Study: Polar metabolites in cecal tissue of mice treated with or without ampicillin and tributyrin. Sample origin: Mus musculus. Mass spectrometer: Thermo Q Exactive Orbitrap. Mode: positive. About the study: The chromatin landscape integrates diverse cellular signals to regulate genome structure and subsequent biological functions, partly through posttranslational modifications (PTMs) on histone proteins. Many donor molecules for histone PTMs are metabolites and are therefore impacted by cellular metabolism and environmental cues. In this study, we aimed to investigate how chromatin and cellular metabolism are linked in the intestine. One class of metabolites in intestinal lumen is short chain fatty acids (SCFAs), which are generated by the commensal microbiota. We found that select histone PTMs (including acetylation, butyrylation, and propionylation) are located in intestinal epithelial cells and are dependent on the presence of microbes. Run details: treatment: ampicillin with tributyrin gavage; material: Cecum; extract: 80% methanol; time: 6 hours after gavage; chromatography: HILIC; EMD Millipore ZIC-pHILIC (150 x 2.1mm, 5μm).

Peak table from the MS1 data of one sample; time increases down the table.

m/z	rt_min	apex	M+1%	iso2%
795.607	4.96	1.2e5	-	-
796.583	4.96	9.7e4	-	-
593.186	4.96	7.9e4	-	-
235.119	4.99	6.3e5	11	-
127.050	4.99	5.8e5	6	-
397.415	4.99	2.1e5	26	-
126.055	4.99	1.9e5	-	-
352.161	4.99	9.6e4	-	-
162.058	4.99	9.4e4	-	-
243.098	4.99	7.9e4	-	-
745.556	4.99	2.0e5	-	-
747.571	4.99	1.6e5	-	-
728.557	4.99	9.9e4	-	-
601.519	4.99	9.0e4	-	-
718.573	4.99	7.8e4	-	-
154.097	5.02	1.7e5	-	-
168.102	5.02	1.3e5	-	-
158.098	5.02	1.3e5	13	-
176.092	5.02	1.1e5	-	-
72.973	5.02	8.0e4	-	-
763.593	5.02	1.7e5	18	-
767.577	5.02	1.6e5	-	-
690.506	5.02	1.5e5	39	-
770.566	5.02	1.4e5	54	-
702.539	5.02	1.3e5	-	-
774.597	5.02	1.3e5	-	-
628.537	5.02	1.0e5	-	-
752.557	5.05	2.6e5	47	-
742.573	5.05	2.2e5	-	-
718.537	5.05	1.4e5	-	-
769.592	5.05	1.4e5	-	-
773.587	5.05	1.2e5	-	-
700.527	5.05	7.9e4	-	-
766.573	5.08	2.8e5	-	-
735.572	5.08	1.4e5	32	-
814.628	5.08	1.4e5	-	-
833.587	5.08	1.2e5	-	-
839.634	5.08	1.2e5	43	-
706.538	5.08	1.1e5	-	-
116.070	5.11	7.2e5	5	-
106.086	5.11	4.2e5	-	-
288.217	5.11	1.8e5	-	-
226.119	5.11	1.0e5	-	-
288.192	5.11	8.5e4	-	-
794.604	5.11	2.3e5	-	-
725.531	5.11	1.6e5	-	-
774.541	5.11	1.1e5	-	-
837.617	5.14	1.7e5	-	-
754.537	5.14	1.2e5	-	-
193.108	5.17	1.1e5	-	-
140.082	5.17	1.0e5	-	-
832.583	5.17	2.0e5	-	-
637.304	5.17	1.8e5	-	-
498.306	5.17	1.4e5	-	-
740.522	5.17	1.3e5	-	-
776.556	5.17	1.2e5	-	-
771.608	5.17	1.0e5	-	-
654.331	5.20	2.7e5	-	-
149.082	5.23	2.0e5	-	-
578.404	5.24	9.3e4	36	-
743.540	5.24	8.8e4	-	-
228.196	5.26	1.5e5	16	-
770.604	5.27	2.0e5	-	-
749.530	5.27	1.4e5	-	-
792.590	5.27	1.3e5	-	-
743.577	5.27	9.7e4	-	-
767.540	5.27	8.1e4	-	-
804.552	5.30	1.1e5	-	-
764.558	5.30	8.3e4	-	-
830.568	5.33	1.1e5	-	-
627.292	5.39	8.3e4	-	-
102.055	5.41	9.3e4	-	-
614.425	5.42	9.0e4	39	-
601.335	5.45	2.1e5	31	-
734.270	5.45	1.2e5	-	-
638.333	5.45	1.1e5	-	-
603.292	5.48	4.4e5	31	-
621.303	5.48	4.0e5	31	-
605.309	5.48	1.3e5	40	14
584.327	5.48	9.8e4	-	-
785.400	5.48	7.8e4	-	-
245.138	5.50	2.5e5	17	-
280.175	5.50	1.6e5	-	-
212.059	5.50	1.4e5	-	-
263.149	5.50	8.7e4	-	-
282.119	5.50	8.4e4	-	-
623.318	5.51	1.3e5	-	-
596.355	5.51	9.5e4	-	-
160.042	5.53	6.2e5	7	5
368.043	5.53	4.6e5	15	-
202.053	5.53	2.3e5	-	-
271.060	5.53	2.2e5	18	-
151.061	5.53	1.2e5	-	-
117.054	5.53	1.0e5	-	-
249.127	5.53	9.9e4	-	-
190.053	5.53	9.3e4	-	-
581.308	5.54	5.5e5	30	-
583.324	5.54	2.9e5	-	-
450.269	5.54	1.7e5	21	-
601.277	5.54	1.3e5	31	-
208.097	5.56	8.1e4	-	-
599.319	5.57	4.5e5	31	-
619.287	5.57	1.1e5	-	-
407.238	5.59	2.5e5	-	-
181.053	5.59	1.1e5	-	-
597.303	5.60	8.7e5	30	-
667.296	5.60	7.8e5	-	-
527.317	5.60	3.0e5	15	-
509.238	5.60	8.0e4	30	-
72.973	5.62	8.1e4	-	-
185.081	5.62	8.0e4	-	-
579.292	5.63	9.0e5	34	-
447.128	5.63	2.0e5	22	-
614.329	5.63	1.3e5	-	-
207.138	5.65	1.6e5	17	-
526.313	5.66	1.0e6	-	-
865.407	5.66	5.0e5	55	21
555.292	5.66	3.4e5	-	-
633.356	5.66	1.0e5	-	-
324.137	5.68	3.9e5	18	6
217.155	5.68	2.5e5	11	-
174.112	5.68	1.7e5	-	-
238.107	5.68	1.1e5	-	-
524.298	5.69	5.9e5	30	-
668.300	5.69	3.0e5	-	-
526.191	5.69	2.2e5	-	-
522.282	5.69	1.1e5	-	-
362.253	5.71	1.6e5	19	-
140.071	5.71	1.0e5	-	-
573.303	5.72	2.4e5	34	-
665.280	5.72	2.3e5	50	-
538.318	5.72	1.8e5	-	-
483.275	5.72	1.3e5	-	-
574.339	5.72	1.1e5	45	-
555.258	5.72	8.5e4	-	-
839.428	5.75	1.4e5	57	-
441.223	5.75	1.2e5	24	-
727.386	5.75	1.0e5	39	-
553.276	5.75	8.5e4	-	-
686.404	5.78	1.4e5	30	-
202.144	5.81	1.4e5	-	-
515.314	5.81	3.3e5	-	-
536.325	5.81	2.9e5	24	-
554.254	5.81	2.6e5	-	-
619.361	5.81	2.3e5	39	-
612.228	5.81	2.2e5	29	-
530.278	5.81	1.5e5	-	-
583.351	5.81	1.3e5	-	-
547.304	5.81	1.1e5	-	-
613.281	5.81	1.0e5	-	-
770.356	5.81	7.9e4	-	-
255.065	5.84	4.5e5	14	-
184.133	5.84	1.7e5	-	-
186.076	5.84	1.2e5	-	-
421.154	5.84	8.2e4	-	-
164.092	5.84	7.9e4	-	-
538.281	5.84	5.4e5	31	-
733.375	5.84	2.0e5	49	22
581.336	5.84	1.4e5	55	-
352.048	5.87	1.0e5	-	-
768.460	5.87	1.9e5	24	-
438.285	5.87	8.5e4	37	-
113.071	5.90	1.4e5	-	-
275.142	5.90	1.4e5	22	-
209.154	5.90	1.3e5	-	-
574.232	5.90	1.1e5	49	-
584.360	5.90	1.1e5	-	-
222.092	5.93	3.1e5	8	-
145.097	5.93	2.9e5	-	-
186.112	5.93	1.4e5	-	-
767.456	5.93	4.5e5	-	-
517.134	5.93	1.2e5	-	-
639.335	5.93	1.2e5	29	-
572.324	5.93	8.4e4	-	-
126.034	5.96	5.0e5	-	-
162.058	5.96	3.5e5	-	-
128.070	5.96	3.2e5	-	-
526.287	5.96	1.8e5	32	-
248.131	5.99	3.5e5	18	-
174.149	5.99	1.9e5	10	-
219.088	5.99	1.3e5	-	-
237.123	5.99	1.2e5	-	-
555.322	5.99	2.6e5	-	-
639.191	5.99	1.8e5	33	-
509.335	5.99	1.2e5	-	-
812.479	5.99	8.5e4	-	-
97.065	6.02	9.8e5	-	-
206.048	6.02	2.1e5	-	-
124.023	6.02	1.0e5	-	-
154.086	6.02	7.9e4	-	-
567.404	6.05	3.2e5	38	-
743.436	6.05	2.0e5	-	-
725.425	6.05	1.3e5	43	-
539.345	6.05	1.0e5	24	-
580.341	6.05	8.3e4	-	-
216.134	6.08	1.0e5	-	-
519.113	6.08	5.4e5	29	7
644.400	6.08	9.2e4	47	-
174.022	6.11	2.0e5	-	-
367.012	6.11	1.2e5	-	-
